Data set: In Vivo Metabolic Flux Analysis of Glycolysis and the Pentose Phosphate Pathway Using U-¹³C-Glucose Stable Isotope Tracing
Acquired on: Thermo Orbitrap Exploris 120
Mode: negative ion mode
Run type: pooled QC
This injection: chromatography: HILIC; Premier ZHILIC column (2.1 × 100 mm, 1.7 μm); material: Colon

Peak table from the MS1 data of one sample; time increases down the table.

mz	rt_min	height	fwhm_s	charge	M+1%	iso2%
237.871	3.31	4.7e4	25	-	-	-
196.903	3.31	4.5e4	7	-	-	-
240.871	3.32	7.0e4	25	-	-	-
184.010	3.32	5.9e4	15	-	-	-
217.961	3.32	5.8e4	20	-	-	-
192.911	3.32	4.5e4	7	-	-	-
387.073	3.33	1.0e5	3	-	-	-
288.899	3.33	3.9e4	7	-	-	-
389.907	3.34	4.3e4	3	1	35	54
211.929	3.34	3.4e5	4	-	-	-
187.885	3.34	3.2e5	2	-	-	-
189.882	3.34	2.1e5	2	-	-	-
190.859	3.34	1.9e5	2	-	-	-
192.856	3.34	1.3e5	2	-	-	-
213.926	3.34	1.1e5	6	-	-	-
167.939	3.34	9.2e4	5	-	-	-
192.958	3.34	9.1e4	3	-	-	-
186.887	3.34	8.2e4	2	-	-	-
212.927	3.34	7.1e4	4	-	-	-
178.978	3.34	6.2e4	7	-	-	-
188.884	3.34	5.3e4	2	-	-	-
353.942	3.34	4.2e4	4	-	-	-
176.981	3.35	1.7e5	3	-	-	-
177.903	3.35	6.8e4	6	-	-	-
153.869	3.37	3.7e5	4	-	-	-
292.712	3.37	3.4e5	2	-	-	-
294.708	3.37	3.2e5	2	-	-	-
155.866	3.37	2.6e5	4	-	-	-
296.705	3.37	2.1e5	2	-	-	-
293.710	3.37	1.7e5	2	-	-	-
295.707	3.37	1.4e5	2	-	-	-
290.715	3.37	1.4e5	1	-	-	-
258.837	3.37	1.1e5	2	-	-	-
291.713	3.37	9.3e4	2	-	-	-
256.836	3.37	9.2e4	3	-	-	-
298.702	3.37	8.1e4	2	-	-	-
259.760	3.37	7.7e4	3	-	-	-
297.703	3.37	6.9e4	2	-	-	-
252.838	3.37	6.7e4	6	-	-	-
193.815	3.37	6.0e4	13	-	-	-
175.828	3.37	4.5e4	4	-	-	-
176.826	3.37	1.8e5	5	-	-	-
189.861	3.37	1.4e5	3	-	-	-
191.858	3.37	1.2e5	4	-	-	-
234.802	3.37	1.1e5	6	-	-	-
260.759	3.37	1.0e5	2	-	-	-
236.799	3.37	9.8e4	5	-	-	-
258.762	3.37	9.4e4	3	-	-	-
224.812	3.37	7.3e4	3	-	-	-
259.816	3.37	6.7e4	4	-	-	-
157.863	3.37	5.6e4	2	-	-	-
354.875	3.37	5.4e4	6	-	-	-
256.766	3.37	5.1e4	3	-	-	-
159.030	3.37	5.0e4	5	-	-	-
254.836	3.37	4.8e4	3	-	-	-
257.836	3.37	3.9e4	2	-	-	-
219.845	3.38	2.7e5	4	-	-	-
257.819	3.38	2.3e5	4	-	-	-
221.842	3.38	1.7e5	4	-	-	-
230.801	3.38	1.3e5	5	-	-	-
180.856	3.38	1.1e5	6	-	-	-
182.930	3.38	1.1e5	3	-	-	-
184.858	3.38	1.0e5	6	-	-	-
277.067	3.38	6.5e4	6	-	-	-
261.892	3.38	5.1e4	3	-	-	-
264.780	3.38	4.1e4	3	-	-	-
176.859	3.39	3.6e5	11	-	-	-
179.861	3.39	2.5e5	6	-	-	-
182.856	3.39	2.2e5	11	-	-	-
165.825	3.39	1.0e5	5	-	-	-
179.856	3.39	8.9e4	4	-	-	-
156.931	3.39	7.8e4	6	-	-	-
273.989	3.39	7.4e4	3	-	-	-
200.806	3.39	7.2e4	4	-	-	-
210.842	3.39	6.9e4	3	-	-	-
150.887	3.39	4.9e4	4	-	-	-
238.802	3.39	4.7e4	7	-	-	-
262.784	3.39	4.7e4	3	-	-	-
208.845	3.39	4.6e4	4	-	-	-
268.801	3.39	4.6e4	4	-	-	-
152.883	3.39	3.9e4	3	-	-	-
254.034	3.40	3.3e5	3	-	-	-
182.862	3.40	3.1e5	11	-	-	-
165.828	3.40	3.1e5	3	-	-	-
152.937	3.40	2.9e5	13	1	16	-
165.830	3.40	2.6e5	3	-	-	-
255.822	3.40	2.0e5	5	-	-	-
159.906	3.40	1.3e5	4	-	-	-
176.895	3.40	7.1e4	3	-	-	-
377.085	3.40	6.0e4	12	-	-	-
150.861	3.40	5.6e4	3	-	-	-
275.986	3.40	4.3e4	3	-	-	-
229.000	3.40	4.3e4	4	-	-	-
195.906	3.40	1.4e5	4	-	-	-
263.075	3.40	1.2e5	3	-	-	-
285.045	3.40	1.1e5	5	-	-	-
228.804	3.40	7.6e4	5	-	-	-
210.983	3.40	7.2e4	6	-	-	-
272.883	3.40	5.2e4	2	-	-	-
174.012	3.40	4.0e4	13	-	-	-
208.986	3.41	2.0e5	7	-	-	-
245.043	3.41	1.5e5	5	-	-	-
258.109	3.41	1.3e5	3	-	-	-
165.849	3.41	9.8e4	5	-	-	-
232.801	3.41	9.3e4	6	-	-	-
231.803	3.41	9.2e4	5	-	-	-
175.025	3.41	8.3e4	5	-	-	-
159.845	3.41	7.9e4	4	-	-	-
247.040	3.41	6.4e4	4	-	-	-
189.041	3.41	6.0e4	5	-	-	-
351.112	3.41	5.9e4	6	-	-	-
190.892	3.41	5.4e4	4	-	-	-
250.976	3.41	4.9e4	4	-	-	-
163.061	3.41	4.5e4	6	-	-	-
163.847	3.42	2.6e5	5	-	-	-
165.845	3.42	2.3e5	5	-	-	-
300.039	3.42	1.8e5	10	-	-	-
181.857	3.42	9.6e4	10	-	-	-
319.007	3.42	9.4e4	3	-	-	-
228.000	3.42	9.2e4	7	-	-	-
238.913	3.42	8.0e4	6	-	-	-
208.935	3.42	6.9e4	5	-	-	-
252.881	3.42	5.4e4	4	-	-	-
283.030	3.42	1.8e5	3	-	-	-
221.958	3.42	1.7e5	3	-	-	-
209.067	3.42	1.4e5	6	-	-	-
223.955	3.42	1.1e5	3	-	-	-
349.058	3.42	1.0e5	4	-	-	-
221.053	3.42	9.5e4	3	-	-	-
330.919	3.42	6.8e4	8	1	28	-
185.981	3.42	6.3e4	2	-	-	-
311.912	3.42	5.6e4	3	-	-	-
260.918	3.42	5.6e4	3	-	-	-
282.034	3.42	4.6e4	3	-	-	-
350.109	3.43	2.3e5	10	-	-	-
154.916	3.43	1.4e5	6	-	-	-
289.069	3.43	1.2e5	3	-	-	-
206.067	3.43	1.0e5	10	-	-	-
247.093	3.43	6.9e4	2	-	-	-
161.842	3.43	6.8e4	11	-	-	-
291.067	3.43	4.5e4	3	-	-	-
199.072	3.44	2.0e5	3	-	-	-
160.062	3.44	1.0e5	9	-	-	-
270.065	3.44	7.1e4	4	-	-	-
241.002	3.44	6.5e4	7	-	-	-
234.798	3.44	6.4e4	6	-	-	-
276.932	3.45	3.8e5	8	-	-	-
178.072	3.45	1.8e5	10	-	-	-
154.947	3.45	1.3e5	7	-	-	-
165.040	3.45	6.6e4	7	-	-	-
277.931	3.45	5.9e4	7	-	-	-
267.073	3.45	5.6e4	7	-	-	-
173.093	3.45	4.4e4	3	-	-	-
308.125	3.45	3.9e4	4	-	-	-
160.038	3.45	1.9e5	3	-	-	-
244.095	3.45	9.3e4	9	-	-	-
275.935	3.45	9.2e4	7	-	-	-
157.040	3.45	5.7e4	3	-	-	-
250.976	3.45	5.7e4	3	-	-	-
161.022	3.46	1.7e5	3	-	-	-
159.043	3.46	5.9e4	2	-	-	-
276.110	3.46	4.0e4	4	-	-	-
187.042	3.47	8.2e4	6	-	-	-
394.990	3.47	2.4e5	4	1	18	41
364.045	3.47	4.3e4	3	-	-	-
197.958	3.48	1.4e5	7	-	-	-
277.059	3.48	4.9e4	9	-	-	-
183.066	3.49	8.1e4	7	-	-	-
345.178	3.49	8.1e4	4	-	-	-
304.236	3.49	3.9e4	14	-	-	-
218.103	3.50	1.4e5	8	-	-	-
191.020	3.50	3.6e5	10	-	-	-
232.925	3.50	1.9e5	10	-	-	-
166.984	3.50	1.6e5	10	-	-	-
221.067	3.50	1.0e5	9	-	-	-
274.112	3.50	8.5e4	4	-	-	-
199.954	3.50	7.2e4	7	-	-	-
319.080	3.50	6.9e4	4	-	-	-
240.124	3.50	5.6e4	4	-	-	-
151.026	3.50	4.9e4	3	-	-	-
331.264	3.50	4.8e4	11	-	-	-
200.951	3.50	4.5e4	7	-	-	-
165.828	3.51	2.5e5	5	-	-	-
312.908	3.51	1.9e5	9	1	22	40
257.925	3.51	1.3e5	4	-	-	-
359.125	3.51	1.3e5	4	1	21	-
343.050	3.51	1.2e5	3	-	-	-
259.921	3.51	9.9e4	3	-	-	-
172.958	3.51	7.6e4	9	-	-	-
204.088	3.51	5.9e4	4	-	-	-
300.968	3.51	4.6e4	2	-	-	-
306.076	3.52	2.6e5	10	-	-	-
164.830	3.52	2.2e5	4	-	-	-
237.091	3.52	7.7e4	9	-	-	-
233.801	3.52	6.9e4	3	-	-	-
225.055	3.52	6.7e4	2	-	-	-
163.895	3.52	5.7e4	4	-	-	-
164.894	3.52	5.5e4	3	-	-	-
336.898	3.52	5.5e4	2	-	-	-
191.817	3.52	5.4e4	7	-	-	-
